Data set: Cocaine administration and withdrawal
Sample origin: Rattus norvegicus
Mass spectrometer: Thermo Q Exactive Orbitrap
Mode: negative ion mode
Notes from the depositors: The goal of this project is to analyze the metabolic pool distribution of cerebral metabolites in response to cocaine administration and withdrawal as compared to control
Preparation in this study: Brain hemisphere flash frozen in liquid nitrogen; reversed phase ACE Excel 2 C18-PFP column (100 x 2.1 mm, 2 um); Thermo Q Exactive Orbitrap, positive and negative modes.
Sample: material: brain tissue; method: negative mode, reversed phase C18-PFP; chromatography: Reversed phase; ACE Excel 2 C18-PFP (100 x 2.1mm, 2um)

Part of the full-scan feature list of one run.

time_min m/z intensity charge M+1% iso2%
3.87 762.6 3.3e4 1 24 -
3.87 749.1 2.1e4 - - -
3.87 744.6 1.5e4 - - -
3.87 599.1 9.2e3 - - -
3.87 708.1 8.5e3 - - -
3.87 927.4 7.1e3 1 44 -
3.87 988.7 6.7e3 - - -
3.87 312.3 5.4e3 - - -
3.88 346.2 1.7e4 1 23 -
3.88 650.4 1.4e4 1 32 -
3.88 595.6 9.6e3 - - -
3.88 363.2 7.1e3 - - -
3.88 992.8 5.5e3 - - -
3.89 477.4 3.6e4 1 24 -
3.89 430.4 9.8e3 1 34 -
3.89 499.4 5.5e3 1 45 -
3.90 813.1 1.4e4 - - -
3.91 885.2 1.7e4 - - -
3.91 250.4 6.4e3 - - -
3.91 350.3 5.9e3 - - -
3.91 251.0 5.8e3 - - -
3.91 885.9 5.5e3 - - -
3.92 863.7 2.5e4 1 45 -
3.92 373.3 1.0e4 - - -
3.92 309.2 5.5e3 - - -
3.93 809.7 1.3e4 - - -
3.93 758.7 1.0e4 - - -
3.93 150.0 7.0e3 - - -
3.93 198.1 5.8e3 - - -
3.94 586.3 1.0e4 - - -
3.94 643.5 7.2e3 - - -
3.94 781.6 6.7e3 1 64 -
3.94 483.3 6.1e3 1 28 -
3.96 907.0 3.3e4 1 14 -
3.96 907.8 2.1e4 1 9 -
3.96 629.7 1.9e4 - - -
3.96 543.9 1.8e4 - - -
3.96 787.3 1.5e4 - - -
3.96 849.4 6.7e3 - - -
3.96 981.2 1.4e4 1 19 -
3.96 630.2 1.2e4 - - -
3.96 980.4 8.6e3 - - -
3.96 834.0 7.8e3 - - -
3.96 411.3 6.4e3 - - -
3.96 240.2 5.8e3 - - -
3.97 731.0 2.0e4 - - -
3.97 265.0 1.9e4 1 18 19
3.97 974.9 1.9e4 1 31 13
3.97 670.2 1.7e4 1 11 -
3.97 834.5 1.5e4 - - -
3.97 584.6 1.4e4 - - -
3.97 980.9 1.3e4 1 19 -
3.97 224.2 6.0e3 - - -
3.97 329.3 5.3e3 - - -
3.98 838.0 1.6e4 - - -
3.98 784.0 7.7e3 - - -
3.99 274.2 1.1e4 1 25 -
3.99 242.2 1.1e4 - - -
4.00 862.7 2.1e4 1 42 -
4.00 444.3 2.1e4 1 28 -
4.00 647.5 1.2e4 - - -
4.00 646.9 1.1e4 - - -
4.00 298.2 1.1e4 1 28 -
4.01 350.3 6.6e3 - - -
4.01 893.3 5.8e3 - - -
4.01 896.3 5.5e3 - - -
4.02 930.4 2.5e4 1 36 -
4.02 806.8 1.0e4 - - -
4.02 791.6 7.2e3 - - -
4.03 697.8 1.9e4 - - -
4.03 973.8 1.3e4 - - -
4.03 574.4 1.1e4 1 45 -
4.03 791.2 7.0e3 1 68 -
4.03 282.2 6.3e3 - - -
4.03 219.1 5.7e3 - - -
4.04 930.8 2.3e4 - - -
4.04 883.5 2.0e4 1 51 25
4.04 807.0 8.0e3 - - -
4.04 730.4 7.8e3 - - -
4.05 757.6 7.9e3 - - -
4.06 442.3 1.9e4 1 24 -
4.06 781.0 1.3e4 - - -
4.06 940.7 7.7e3 - - -
4.06 845.3 2.5e4 1 25 -
4.06 794.6 2.4e4 - - -
4.06 332.1 2.3e4 1 16 -
4.06 776.8 1.5e4 1 28 -
4.06 676.2 9.8e3 - - -
4.06 941.5 8.7e3 - - -
4.06 215.1 6.8e3 - - -
4.06 635.4 6.6e3 1 43 -
4.07 827.6 1.9e4 - - -
4.07 355.2 5.5e3 - - -
4.08 827.4 1.5e4 1 76 -
4.08 253.1 9.7e3 - - -
4.08 733.6 6.1e3 - - -
4.08 452.3 5.2e3 1 34 -
4.08 155.2 1.9e4 - - -
4.08 410.3 1.1e4 - - -
4.10 271.1 1.3e4 - - -
4.10 828.9 6.0e3 - - -
4.11 984.3 1.5e4 1 45 -
4.11 592.9 9.0e3 - - -
4.11 706.0 8.7e3 - - -
4.11 607.2 7.1e3 1 38 -
4.11 637.3 5.4e3 - - -
4.11 321.1 1.3e4 1 15 -
4.11 145.1 9.2e3 - - -
4.11 629.5 7.3e3 1 31 -
4.11 585.2 6.5e3 1 19 -
4.12 839.2 2.0e4 - - -
4.12 819.7 8.0e3 - - -
4.12 987.6 7.4e3 - - -
4.12 932.1 6.5e3 - - -
4.12 879.6 5.3e3 1 39 -
4.12 872.5 5.3e3 - - -
4.13 143.1 2.4e4 1 17 -
4.13 274.2 2.2e4 1 18 -
4.13 838.6 2.0e4 - - -
4.13 906.9 1.7e4 - - -
4.13 628.9 1.5e4 - - -
4.13 141.1 1.4e4 - - -
4.13 442.3 1.2e4 1 40 -
4.13 679.8 1.1e4 - - -
4.13 680.5 5.3e3 - - -
4.13 767.6 5.2e3 - - -
4.14 906.4 2.9e4 1 20 -
4.14 594.3 1.7e4 1 32 -
4.14 819.3 1.2e4 - - -
4.14 870.0 1.1e4 - - -
4.14 701.1 9.5e3 - - -
4.14 616.2 6.0e3 - - -
4.14 305.2 5.9e3 - - -
4.15 768.5 1.0e4 - - -
4.15 294.1 7.0e3 - - -
4.15 700.5 6.6e3 - - -
4.15 681.7 5.9e3 1 59 -
4.15 949.8 8.4e3 1 23 -
4.15 906.1 6.5e3 - - -
4.17 127.1 8.6e3 1 14 -
4.18 466.2 1.7e4 1 36 -
4.18 549.8 7.8e3 - - -
4.18 589.3 6.1e3 - - -
4.18 550.1 5.2e3 - - -
4.19 314.2 1.0e4 1 35 -
4.19 528.4 6.7e3 - - -
4.19 791.3 6.6e3 - - -
4.20 235.3 7.2e3 - - -
4.20 535.4 6.8e3 - - -
4.21 471.4 3.3e4 1 39 -
4.21 257.2 9.8e3 1 27 -
4.21 493.4 9.4e3 1 20 -
4.21 332.2 5.6e3 - - -
4.22 385.1 1.8e4 1 29 17
4.22 468.4 7.5e3 1 49 -
4.22 338.3 6.3e3 - - -
4.22 356.5 5.2e3 - - -
4.23 872.5 1.1e4 1 28 -
4.23 307.2 7.3e3 - - -
4.23 349.1 6.3e3 - - -
4.23 297.2 5.9e3 - - -
4.24 436.4 9.4e3 1 44 -
4.24 871.8 9.3e3 - - -
4.24 161.0 7.2e3 - - -
4.24 206.7 7.2e3 - - -
4.25 224.2 7.8e3 - - -
4.25 417.3 5.5e3 - - -
4.26 602.7 2.9e4 - - -
4.26 413.3 1.4e4 - - -
4.27 603.2 1.7e4 - - -
4.28 357.2 3.3e4 1 23 -
4.28 281.2 2.9e4 1 23 -
4.28 986.9 5.3e3 - - -
4.29 253.1 7.2e3 - - -
4.29 111.2 6.6e3 - - -
4.29 431.3 6.3e3 - - -
4.29 379.2 6.1e3 - - -
4.29 364.9 5.3e3 - - -
4.30 571.5 5.7e3 - - -
4.30 331.2 5.6e3 - - -
4.31 471.3 9.8e3 - - -
4.31 274.3 5.3e3 1 26 -
4.32 347.2 1.1e4 - - -
4.32 484.4 5.5e3 - - -
4.33 299.2 7.3e3 1 22 -
4.34 487.3 1.1e4 - - -
4.34 314.1 1.0e4 - - -
4.34 404.3 9.9e3 - - -
4.34 423.3 1.8e4 1 27 -
4.34 414.3 1.4e4 - - -
4.34 410.3 1.4e4 1 38 -
4.34 336.1 5.8e3 - - -
4.35 445.3 9.8e3 - - -
4.35 211.2 5.8e3 - - -
4.35 397.3 5.7e3 - - -
4.35 467.3 5.7e3 - - -
4.36 744.7 7.2e3 1 31 -
4.37 342.1 6.5e3 - - -
4.37 226.1 2.1e4 - - -
4.37 242.2 1.3e4 - - -
